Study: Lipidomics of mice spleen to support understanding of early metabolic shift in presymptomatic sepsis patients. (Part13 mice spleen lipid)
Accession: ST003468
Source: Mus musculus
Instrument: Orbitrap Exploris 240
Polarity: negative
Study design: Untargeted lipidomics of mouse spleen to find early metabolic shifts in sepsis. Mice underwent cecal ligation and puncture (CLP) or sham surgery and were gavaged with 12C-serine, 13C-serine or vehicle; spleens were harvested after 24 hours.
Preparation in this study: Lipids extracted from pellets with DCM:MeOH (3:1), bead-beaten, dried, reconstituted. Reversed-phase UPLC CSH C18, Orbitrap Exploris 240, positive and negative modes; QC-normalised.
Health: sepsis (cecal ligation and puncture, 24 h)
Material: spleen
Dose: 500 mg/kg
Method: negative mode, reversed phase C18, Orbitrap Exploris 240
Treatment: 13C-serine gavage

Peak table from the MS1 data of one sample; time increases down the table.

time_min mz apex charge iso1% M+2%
6.38 954.048 7.0e5 1 70 -
6.38 894.547 3.5e5 1 60 -
6.38 812.544 2.6e5 1 40 -
6.38 964.075 2.2e5 - - -
6.38 1028.049 2.0e5 1 81 89
6.38 931.146 1.7e5 - - -
6.38 1038.078 1.2e5 - - -
6.39 341.049 2.9e5 - - -
6.39 229.920 1.7e5 - - -
6.39 502.137 1.5e5 1 29 75
6.39 252.997 1.3e5 - - -
6.39 303.939 1.2e5 - - -
6.40 299.002 2.5e5 - - -
6.40 784.512 1.6e5 1 52 44
6.40 712.492 1.3e5 1 51 -
6.40 204.974 1.2e5 - - -
6.40 207.976 1.2e5 - - -
6.42 261.892 1.8e5 - - -
6.43 255.822 1.9e5 - - -
6.43 257.819 1.8e5 - - -
6.44 207.837 3.9e5 - - -
6.44 205.840 3.8e5 - - -
6.44 215.868 3.1e5 - - -
6.44 217.865 1.9e5 - - -
6.44 239.949 1.3e5 - - -
6.44 229.874 1.3e5 - - -
6.44 231.918 1.1e5 - - -
6.45 219.845 6.5e5 - - -
6.45 221.842 4.5e5 - - -
6.45 263.889 1.3e5 - - -
6.45 209.834 1.3e5 - - -
6.46 769.148 1.1e5 1 62 -
6.50 865.162 1.8e5 - - -
6.51 771.145 6.2e5 - - -
6.51 870.557 3.4e5 - - -
6.53 843.070 4.2e5 1 72 -
6.53 833.121 4.0e5 - - -
6.54 773.533 9.5e5 1 50 -
6.54 869.049 6.3e5 2 116 -
6.54 725.144 5.4e5 - - -
6.54 806.040 5.1e5 - - -
6.54 876.575 4.7e5 1 64 -
6.54 832.043 4.4e5 - - -
6.54 831.044 4.3e5 - - -
6.54 849.123 4.1e5 - - -
6.54 863.163 3.7e5 - - -
6.54 872.044 3.5e5 - - -
6.55 816.070 9.8e5 1 80 -
6.55 832.092 8.4e5 - - -
6.55 841.072 6.0e5 - - -
6.55 773.143 6.0e5 1 40 -
6.55 833.042 5.6e5 1 56 -
6.55 203.082 5.6e5 - - -
6.55 754.177 4.7e5 - - -
6.55 766.095 3.3e5 - - -
6.55 201.071 2.7e5 - - -
6.55 744.153 2.6e5 - - -
6.55 768.188 2.6e5 - - -
6.56 878.077 7.8e5 1 68 66
6.56 203.074 6.6e5 - - -
6.56 842.071 6.2e5 - - -
6.56 834.117 5.3e5 - - -
6.56 772.146 4.6e5 - - -
6.56 844.146 4.1e5 - - -
6.56 1420.261 4.1e5 1 106 93
6.56 826.100 4.0e5 - - -
6.56 742.155 3.3e5 - - -
6.56 896.083 3.2e5 - - -
6.57 868.047 9.1e5 - - -
6.57 842.146 7.8e5 - - -
6.57 870.046 6.9e5 1 79 -
6.57 611.133 4.9e5 - - -
6.57 783.063 1.9e5 - - -
6.58 661.109 7.4e5 1 66 56
6.58 751.160 6.7e5 1 65 49
6.58 567.088 4.4e5 - - -
6.58 827.102 4.1e5 - - -
6.58 897.083 3.1e5 - - -
6.58 434.872 2.3e5 - - -
6.58 227.493 2.1e5 - - -
6.59 818.022 3.5e5 - - -
6.60 372.901 3.7e5 - - -
6.60 808.534 2.6e5 - - -
6.61 553.232 4.1e5 - - -
6.61 592.194 3.2e5 - - -
6.62 544.194 4.1e5 1 37 -
6.62 590.197 3.8e5 - - -
6.62 1008.151 2.5e5 - - -
6.62 378.918 2.5e5 - - -
6.62 310.931 2.3e5 - - -
6.62 320.886 1.3e5 - - -
6.63 569.195 6.6e5 1 34 65
6.63 246.852 1.6e5 - - -
6.63 851.109 1.3e5 - - -
6.64 231.932 7.1e5 - - -
6.64 566.247 5.7e5 - - -
6.64 977.133 1.9e5 - - -
6.64 365.884 1.6e5 - - -
6.64 881.213 1.3e5 - - -
6.66 215.868 8.4e5 - - -
